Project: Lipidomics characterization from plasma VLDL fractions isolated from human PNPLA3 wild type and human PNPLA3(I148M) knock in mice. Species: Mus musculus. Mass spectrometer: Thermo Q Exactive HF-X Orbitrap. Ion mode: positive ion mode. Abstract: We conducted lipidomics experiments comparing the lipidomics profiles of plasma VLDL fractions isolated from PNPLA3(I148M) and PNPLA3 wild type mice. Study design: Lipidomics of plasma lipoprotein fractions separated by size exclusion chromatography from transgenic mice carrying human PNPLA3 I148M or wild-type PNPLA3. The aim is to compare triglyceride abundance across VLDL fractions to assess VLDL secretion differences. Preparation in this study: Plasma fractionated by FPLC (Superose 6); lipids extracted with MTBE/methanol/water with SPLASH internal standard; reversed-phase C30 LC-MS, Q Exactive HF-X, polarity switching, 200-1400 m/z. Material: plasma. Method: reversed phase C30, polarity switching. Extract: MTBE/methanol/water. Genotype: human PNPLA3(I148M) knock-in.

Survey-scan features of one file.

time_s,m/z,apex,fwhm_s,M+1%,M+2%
1409,565.537,1.1e5,9,-,-
1410,258.156,1.8e5,75,-,-
1410,600.469,1.6e5,9,-,-
1410,420.332,1.6e5,27,-,-
1410,429.319,1.6e5,10,-,-
1410,254.161,1.4e5,16,-,-
1411,669.629,2.2e5,62,-,-
1411,549.538,2.0e5,48,-,-
1411,229.105,1.6e5,43,-,-
1411,743.678,1.6e5,31,-,-
1411,224.864,1.6e5,15,-,-
1411,241.116,1.4e5,17,-,-
1411,252.145,1.4e5,10,-,-
1411,222.171,1.3e5,4,-,-
1411,393.298,1.2e5,8,-,-
1412,213.171,1.4e5,33,-,-
1413,421.352,2.2e5,84,-,-
1413,263.112,1.8e5,8,-,-
1413,327.178,1.7e5,51,-,-
1413,381.340,1.7e5,10,-,-
1413,304.121,1.6e5,25,-,-
1413,378.321,1.6e5,6,-,-
1413,238.191,1.3e5,13,-,-
1414,286.238,2.2e5,123,-,-
1414,668.618,2.0e5,47,-,-
1414,263.081,2.0e5,99,-,-
1414,204.124,1.9e5,25,-,-
1414,407.335,1.4e5,13,-,-
1414,214.216,1.3e5,10,-,-
1415,1042.027,2.9e5,202,-,-
1415,499.404,1.4e5,4,-,-
1415,281.172,1.3e5,21,-,-
1415,288.130,1.3e5,10,-,-
1415,309.167,1.3e5,9,-,-
1415,240.153,1.8e5,62,-,-
1415,947.917,1.6e5,5,-,-
1415,830.710,1.5e5,11,-,-
1415,212.159,1.5e5,24,-,-
1415,577.570,1.4e5,21,-,-
1415,365.155,1.4e5,11,-,-
